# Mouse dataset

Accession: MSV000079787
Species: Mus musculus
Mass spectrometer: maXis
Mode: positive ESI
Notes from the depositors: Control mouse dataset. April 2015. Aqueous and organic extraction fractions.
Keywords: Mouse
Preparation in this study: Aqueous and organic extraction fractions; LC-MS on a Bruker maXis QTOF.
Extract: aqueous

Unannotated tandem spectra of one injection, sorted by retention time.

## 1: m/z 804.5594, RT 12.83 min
vs [over 50%] at m/z 184.073.
m [5 to 20%] at m/z 124.998 135.000 146.981 156.856 164.009 185.078 227.181 292.000 355.297 385.273 472.234 521.259 603.533 621.477 625.520 643.588 665.585 666.599 749.498 761.542 804.566.
w [up to 5%] at m/z 102.050 127.835 177.129 183.203 225.268 263.236 329.046 330.289 389.253 414.205 445.305 585.775 604.540 663.569.

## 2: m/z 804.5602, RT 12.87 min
vs [over 50%] at m/z 184.072.
s [20 to 50%] at m/z 146.982 625.512 665.585.
m [5 to 20%] at m/z 99.992 104.101 117.068 125.004 151.134 169.196 185.076 185.129 186.072 212.249 265.991 278.990 283.996 288.274 312.072 312.853 377.334 385.268 413.282 476.334 502.337 503.319 534.613 621.476 665.430 665.487 666.599 667.600 744.449 749.500 761.527 800.586.

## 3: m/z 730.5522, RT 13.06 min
vs [over 50%] at m/z 184.072.
s [20 to 50%] at m/z 591.572.
m [5 to 20%] at m/z 155.175 265.251 294.306 339.284 508.674 523.485 589.554 590.548 592.572 705.479 727.470 727.579 727.968 728.461 730.546.
w [up to 5%] at m/z 146.986 185.075 212.246 240.235 247.229 264.270 320.866 412.764 420.372 466.321 500.782 589.380 646.978 668.015 668.462 685.497 690.311 704.465 728.041.

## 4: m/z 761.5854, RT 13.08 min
vs [over 50%] at m/z 184.072.
s [20 to 50%] at m/z 623.502.
m [5 to 20%] at m/z 185.076 617.585.
w [up to 5%] at m/z 124.998 159.112 161.131 169.204 186.077 239.239 618.592 624.505 761.588.

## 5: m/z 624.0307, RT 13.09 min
vs [over 50%] at m/z 622.029.
m [5 to 20%] at m/z 540.004.
w [up to 5%] at m/z 351.958 393.971 413.978 415.973 455.986 475.990 477.988 541.015 558.017 624.036.

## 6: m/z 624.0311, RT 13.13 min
vs [over 50%] at m/z 622.029.
m [5 to 20%] at m/z 540.004 558.019.
w [up to 5%] at m/z 393.970 413.978 415.970 455.987 475.998 477.987 541.009 624.035.

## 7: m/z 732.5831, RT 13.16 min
vs [over 50%] at m/z 184.073.
s [20 to 50%] at m/z 591.570 592.571.
m [5 to 20%] at m/z 95.084 98.981 125.002 155.181 169.194 179.102 185.077 186.083 187.008 261.254 278.256 281.265 308.297 317.786 362.097 546.449 579.371 590.555 591.641 593.573 596.011 604.544 670.440 729.979.
w [up to 5%] at m/z 120.961 137.141 260.816 307.298 311.200 314.280 339.299 592.629 685.507.

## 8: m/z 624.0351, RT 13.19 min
vs [over 50%] at m/z 622.029.
m [5 to 20%] at m/z 540.005.
w [up to 5%] at m/z 269.936 393.970 413.976 415.975 455.989 475.996 477.990 558.013.

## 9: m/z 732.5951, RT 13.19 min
vs [over 50%] at m/z 184.073.
m [5 to 20%] at m/z 125.004 146.001 146.989 164.911 183.214 185.073 309.313 367.326 476.317 555.559 562.754 591.569 592.571 593.575 675.179.
w [up to 5%] at m/z 98.987 141.172 143.082 153.132 186.075 218.076 247.244 280.268 308.905 339.285 344.258 385.258 401.222 440.124 536.515 569.583 591.651 592.407 594.511 596.147.

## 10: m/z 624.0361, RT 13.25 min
vs [over 50%] at m/z 622.029.
m [5 to 20%] at m/z 540.006 558.015.
w [up to 5%] at m/z 331.952 415.971 455.989 475.995 477.988 624.034.

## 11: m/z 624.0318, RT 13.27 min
vs [over 50%] at m/z 622.029.
m [5 to 20%] at m/z 477.990 540.005.
w [up to 5%] at m/z 393.971 413.975 415.971 475.989 541.008 558.017 624.031.

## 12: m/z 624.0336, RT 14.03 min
vs [over 50%] at m/z 622.028.
m [5 to 20%] at m/z 477.991 540.006 558.015.
w [up to 5%] at m/z 351.962 393.972 413.979 415.972 455.985 475.992 541.005 624.029.

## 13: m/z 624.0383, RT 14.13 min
vs [over 50%] at m/z 622.029.
m [5 to 20%] at m/z 477.991 540.005 624.033.
w [up to 5%] at m/z 331.953 351.961 393.971 413.980 455.986 475.998 558.009.

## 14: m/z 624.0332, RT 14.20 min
vs [over 50%] at m/z 622.029.
m [5 to 20%] at m/z 477.987 540.004.
w [up to 5%] at m/z 331.949 393.969 415.974 455.986 475.997 558.016 624.031.

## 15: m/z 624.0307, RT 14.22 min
vs [over 50%] at m/z 622.029.
m [5 to 20%] at m/z 477.989 540.006 558.015.
w [up to 5%] at m/z 393.971 413.979 415.971 455.988 475.990 541.011 624.033.

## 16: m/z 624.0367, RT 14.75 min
vs [over 50%] at m/z 622.030.
m [5 to 20%] at m/z 477.992 540.004 558.014.
w [up to 5%] at m/z 287.952 289.943 309.954 351.962 354.938 393.967 413.974 455.978 475.996 541.016.

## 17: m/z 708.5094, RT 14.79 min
vs [over 50%] at m/z 551.325 607.386 663.455.
s [20 to 50%] at m/z 495.267 552.341 608.390 664.452.
m [5 to 20%] at m/z 115.961 383.141 439.204 440.213 441.211 449.025 458.509 496.268 497.277 499.968 527.345 553.337 554.350 602.482 607.491 609.395 639.088 641.510 642.508 643.511 661.719 663.589 665.448 665.512 688.113 705.444 705.485 706.110 706.533.

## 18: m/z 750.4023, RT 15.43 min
vs [over 50%] at m/z 709.379.
s [20 to 50%] at m/z 710.381 711.383 712.388.
m [5 to 20%] at m/z 158.960 172.023 176.925 190.926 226.954 227.956 240.902 267.178 293.881 307.987 312.956 315.365 328.931 341.314 359.942 382.931 408.000 408.857 484.015 485.913 497.719 510.994 554.992 585.964 678.966 700.231 706.994 709.075 709.548 710.570 710.608 713.397.

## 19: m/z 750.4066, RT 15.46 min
vs [over 50%] at m/z 709.380 710.385.
s [20 to 50%] at m/z 711.366 712.381.
m [5 to 20%] at m/z 174.940 176.061 200.035 214.970 216.909 243.941 268.122 285.120 298.023 308.986 320.963 336.986 350.829 362.927 371.815 396.988 418.889 449.148 468.885 471.331 490.182 521.225 581.875 641.410 693.349 694.314 709.483 709.626 712.062 713.358 713.395 713.826.

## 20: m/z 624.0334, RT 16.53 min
vs [over 50%] at m/z 622.029.
m [5 to 20%] at m/z 393.970 477.988 540.006.
w [up to 5%] at m/z 413.978 415.974 455.988 475.993 558.014 624.032.

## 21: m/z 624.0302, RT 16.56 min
vs [over 50%] at m/z 622.029.
m [5 to 20%] at m/z 540.005 558.016.
w [up to 5%] at m/z 393.968 415.971 455.987 477.989 541.008 624.031.

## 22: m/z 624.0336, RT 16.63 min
vs [over 50%] at m/z 622.029.
m [5 to 20%] at m/z 477.989 540.005.
w [up to 5%] at m/z 393.968 413.977 455.988 475.992 541.010 558.015 624.036.

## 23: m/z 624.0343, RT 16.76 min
vs [over 50%] at m/z 622.029.
m [5 to 20%] at m/z 477.988 540.007 558.018.
w [up to 5%] at m/z 393.970 415.975 455.987 475.993 624.029.

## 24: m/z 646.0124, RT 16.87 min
vs [over 50%] at m/z 644.004.
m [5 to 20%] at m/z 115.088 162.916 214.931 219.964 248.905 294.853 361.767 371.922 376.777 391.939 393.880 428.659 453.239 462.972 465.000 488.551 494.101 501.771 504.829 506.377 512.491 516.767 520.934 524.208 527.028 531.493 550.545 550.881 556.543 558.037 586.901 602.031 610.730 620.755 622.021.

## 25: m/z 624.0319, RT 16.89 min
vs [over 50%] at m/z 622.028.
m [5 to 20%] at m/z 477.990 540.006 558.015.
w [up to 5%] at m/z 393.972 413.979 455.987 475.992 624.030.

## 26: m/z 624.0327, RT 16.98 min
vs [over 50%] at m/z 622.029.
m [5 to 20%] at m/z 540.004.
w [up to 5%] at m/z 393.970 413.974 415.968 455.987 475.993 477.987 558.014 624.033.
